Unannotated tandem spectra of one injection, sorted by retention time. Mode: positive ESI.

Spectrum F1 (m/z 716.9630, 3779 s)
mz: [184.073, 364.432, 378.398, 433.507, 559.713, 575.595, 576.539, 587.655, 609.320, 627.478, 629.632, 643.787, 657.043, 657.658, 658.884, 659.690, 660.615, 661.555, 681.752, 698.737, 699.691, 700.586]
intensity: [158, 80, 97, 68, 63, 140, 130, 69, 68, 74, 84, 75, 238, 244, 74, 106, 138, 346, 84, 999, 722, 144]

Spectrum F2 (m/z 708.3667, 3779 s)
mz: [95.044, 109.099, 150.824, 152.160, 158.107, 180.222, 184.073, 185.077, 186.075, 302.962, 351.998, 430.807, 495.263, 497.414, 551.326, 572.129, 607.387, 640.089, 643.669]
intensity: [56, 61, 61, 50, 53, 45, 999, 175, 90, 53, 54, 53, 374, 54, 487, 66, 234, 49, 60]

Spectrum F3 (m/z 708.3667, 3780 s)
mz: [184.137, 185.077, 333.372, 339.796, 351.411, 523.703, 566.640, 567.847, 579.670, 582.407, 607.416, 645.739, 648.560, 650.740, 651.775, 652.613, 663.472, 672.644, 673.732, 689.766, 690.743, 691.720]
intensity: [178, 49, 69, 69, 201, 24, 29, 37, 31, 24, 76, 37, 40, 41, 37, 36, 999, 58, 107, 142, 500, 275]

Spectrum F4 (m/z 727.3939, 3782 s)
mz: [249.203, 340.169, 341.095, 341.975, 351.271, 352.412, 353.363, 354.040, 603.376, 707.938, 709.583, 710.385]
intensity: [40, 113, 69, 200, 663, 363, 530, 46, 22, 35, 256, 999]

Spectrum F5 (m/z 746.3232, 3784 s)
mz: [184.020, 304.064, 364.272, 365.289, 378.278, 379.383, 392.191, 393.319, 604.588, 605.582, 685.734, 727.661, 728.767]
intensity: [806, 25, 36, 26, 54, 41, 35, 43, 69, 999, 24, 150, 91]

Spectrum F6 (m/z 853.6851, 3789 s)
mz: [184.080, 185.071, 410.423, 668.713, 711.870, 712.793, 794.693, 835.921, 836.851]
intensity: [999, 112, 43, 23, 29, 449, 29, 71, 98]

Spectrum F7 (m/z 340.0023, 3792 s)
mz: [91.008, 104.016, 105.024, 121.019, 130.991, 196.982, 216.987, 218.984, 263.011, 276.041, 340.003]
intensity: [33, 21, 19, 29, 302, 77, 22, 56, 23, 357, 999]

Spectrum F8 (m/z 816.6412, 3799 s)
mz: [184.040, 185.036, 630.763, 631.614, 675.685, 773.587, 798.797]
intensity: [999, 58, 26, 729, 50, 41, 120]

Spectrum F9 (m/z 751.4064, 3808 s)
mz: [184.056, 340.042, 365.327, 371.108, 372.080, 373.074, 390.307, 391.422, 524.149, 538.264, 552.223, 566.132, 580.278, 594.367, 608.423, 622.383, 636.334, 650.392, 664.533, 695.741, 732.823, 734.401]
intensity: [39, 133, 27, 124, 57, 58, 25, 30, 30, 36, 43, 39, 42, 56, 55, 29, 42, 40, 39, 42, 47, 999]

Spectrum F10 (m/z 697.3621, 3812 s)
mz: [95.085, 109.100, 111.116, 309.277, 310.281, 311.293, 312.296, 340.003, 641.506]
intensity: [40, 32, 23, 193, 176, 999, 209, 66, 61]

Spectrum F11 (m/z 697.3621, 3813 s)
mz: [305.348, 309.278, 310.304, 311.296, 312.310, 323.285, 323.890, 339.986, 639.673, 640.882, 641.524, 661.721, 678.073, 678.825, 679.872, 680.550]
intensity: [92, 426, 443, 999, 208, 533, 20, 187, 31, 32, 217, 29, 25, 175, 525, 671]

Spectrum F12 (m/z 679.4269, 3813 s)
mz: [95.085, 99.056, 108.912, 109.100, 111.117, 184.072, 188.043, 241.123, 266.246, 280.261, 281.266, 286.745, 293.192, 296.330, 342.784, 510.719, 511.239, 567.352, 623.408, 657.492, 659.174, 660.726]
intensity: [376, 314, 319, 464, 347, 904, 286, 417, 622, 953, 666, 336, 274, 565, 313, 333, 999, 585, 847, 320, 359, 403]

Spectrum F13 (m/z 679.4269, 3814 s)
mz: [511.267, 567.268, 622.013, 623.334, 660.740, 661.675, 662.540]
intensity: [21, 263, 21, 999, 41, 196, 45]

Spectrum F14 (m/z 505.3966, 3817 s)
mz: [125.157, 137.166, 139.111, 151.129, 165.184, 179.179, 193.245, 223.282, 235.255, 239.303, 281.298, 282.335, 309.332, 365.407, 379.432, 431.511, 435.493, 463.417, 469.521, 486.663, 487.588, 488.545]
intensity: [62, 134, 75, 111, 51, 59, 120, 49, 55, 35, 81, 52, 35, 58, 59, 49, 43, 43, 88, 134, 999, 443]

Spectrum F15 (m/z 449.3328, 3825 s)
mz: [83.018, 149.098, 209.259, 235.293, 253.311, 267.293, 284.208, 289.188, 290.246, 291.216, 305.094, 308.169, 309.228, 322.392, 337.363, 351.698, 361.396, 375.721, 392.734, 420.340, 431.507, 432.460]
intensity: [43, 31, 27, 34, 39, 40, 35, 274, 729, 781, 31, 277, 282, 31, 55, 31, 44, 45, 28, 118, 999, 87]

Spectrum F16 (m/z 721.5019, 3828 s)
mz: [184.040, 185.068, 231.114, 579.880, 580.703, 595.421, 644.616, 658.717, 660.765, 661.653, 663.702, 665.666, 668.730, 675.724, 676.661, 686.030, 686.750, 691.585, 702.830, 703.718, 704.628, 710.088]
intensity: [999, 93, 49, 43, 71, 48, 52, 48, 112, 54, 113, 77, 49, 54, 45, 97, 268, 38, 193, 471, 270, 48]

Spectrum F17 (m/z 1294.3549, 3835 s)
mz: [281.002, 340.967, 355.070, 370.911, 372.211, 429.100, 430.194, 503.132, 504.225, 654.752, 655.721, 686.508, 693.548, 1136.926, 1224.781, 1235.831, 1259.701, 1260.495, 1263.961, 1277.274, 1278.129, 1286.500]
intensity: [327, 157, 555, 143, 146, 312, 181, 211, 187, 194, 214, 183, 257, 163, 167, 148, 743, 999, 218, 178, 196, 227]

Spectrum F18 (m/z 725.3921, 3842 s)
mz: [333.407, 340.056, 351.361, 669.708, 706.745, 707.873, 708.501]
intensity: [251, 201, 999, 53, 113, 269, 392]

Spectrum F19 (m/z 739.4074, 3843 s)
mz: [337.397, 339.990, 347.370, 364.676, 365.347, 370.443, 593.638, 614.673, 615.695, 619.654, 720.057, 720.715, 721.772, 722.430]
intensity: [29, 210, 304, 63, 999, 69, 34, 46, 45, 34, 21, 34, 227, 391]

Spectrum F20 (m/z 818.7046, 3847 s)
mz: [124.999, 184.073, 185.076, 186.077, 187.080]
intensity: [49, 999, 321, 230, 24]

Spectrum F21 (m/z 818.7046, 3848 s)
mz: [184.078, 185.061, 186.057, 187.092, 633.554, 775.828, 800.747]
intensity: [999, 398, 270, 25, 53, 21, 372]

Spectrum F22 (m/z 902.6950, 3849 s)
mz: [184.047, 309.286, 310.277, 552.469, 592.611, 717.851, 719.738, 761.675, 841.718, 842.725, 843.758, 844.743, 867.938, 883.937, 884.893, 885.893, 893.384, 894.412]
intensity: [999, 52, 25, 23, 103, 67, 31, 68, 31, 218, 195, 39, 22, 52, 96, 71, 22, 21]

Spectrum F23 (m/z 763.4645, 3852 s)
mz: [184.037, 321.984, 389.408, 407.381, 408.025, 578.659, 621.678, 622.718, 744.775, 746.309]
intensity: [98, 199, 447, 999, 28, 21, 31, 32, 32, 402]

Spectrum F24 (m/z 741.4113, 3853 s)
mz: [266.325, 340.087, 342.097, 347.354, 349.431, 365.413, 366.385, 440.425, 454.539, 467.521, 468.478, 552.516, 595.873, 611.033, 616.688, 624.771, 678.900, 682.034, 721.996, 723.115, 724.220, 732.993]
intensity: [59, 116, 82, 217, 102, 586, 371, 81, 61, 193, 435, 95, 47, 46, 43, 95, 44, 42, 71, 149, 999, 42]

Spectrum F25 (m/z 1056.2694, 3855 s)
mz: [266.948, 268.996, 280.968, 285.020, 297.070, 299.021, 325.082, 340.985, 355.048, 359.008, 371.122, 429.063, 431.383, 445.128, 502.941, 519.106, 594.807, 605.750, 651.500, 981.893, 1037.976, 1039.055]
intensity: [163, 81, 410, 104, 67, 170, 167, 322, 999, 74, 944, 698, 165, 830, 82, 205, 65, 95, 51, 47, 184, 130]

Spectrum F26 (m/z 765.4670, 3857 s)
mz: [281.128, 294.264, 322.099, 323.041, 324.025, 389.448, 391.475, 407.476, 409.455, 508.252, 509.328, 510.148, 559.670, 580.617, 619.759, 641.716, 707.887, 709.733, 730.702, 746.714, 748.257, 749.065]
intensity: [35, 37, 231, 107, 150, 459, 374, 736, 905, 60, 37, 37, 45, 110, 110, 78, 41, 97, 32, 60, 999, 52]

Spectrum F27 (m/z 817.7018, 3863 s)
mz: [184.066, 185.066, 186.065, 632.639, 799.776]
intensity: [999, 269, 96, 21, 294]

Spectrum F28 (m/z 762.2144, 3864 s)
mz: [147.065, 149.044, 151.041, 184.073, 185.076, 221.083, 222.084, 223.080, 225.042, 281.050, 282.050, 283.048, 299.061, 300.061, 301.058, 341.016, 342.016, 343.013, 357.066, 361.024, 417.033, 418.033]
intensity: [76, 241, 85, 999, 128, 121, 67, 84, 72, 194, 115, 222, 123, 82, 136, 74, 81, 174, 109, 111, 138, 77]

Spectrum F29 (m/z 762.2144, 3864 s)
mz: [184.133, 281.088, 282.078, 283.056, 284.057, 285.180, 301.120, 343.087, 357.095, 430.226, 431.171, 432.171, 433.100, 503.129, 504.189, 505.178, 506.168, 507.172, 577.612, 620.691, 621.702, 745.025]
intensity: [453, 573, 458, 796, 233, 208, 195, 168, 187, 174, 547, 281, 383, 132, 233, 908, 617, 999, 144, 400, 364, 168]

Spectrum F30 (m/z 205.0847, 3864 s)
mz: [149.122, 205.086]
intensity: [663, 999]

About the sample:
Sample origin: Homo sapiens
Mass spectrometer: LTQ Orbitrap Velos
Sample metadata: material: primary human microvascular endothelial cells; method: lipidomics, positive mode, HSS T3 column, LTQ Orbitrap Velos; time: 12 h; extract: MPLEx chloroform phase (lipids); treatment: icMERS-CoV infection
Dataset: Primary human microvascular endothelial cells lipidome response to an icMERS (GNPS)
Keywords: omics, lipidomics, MERS-CoV
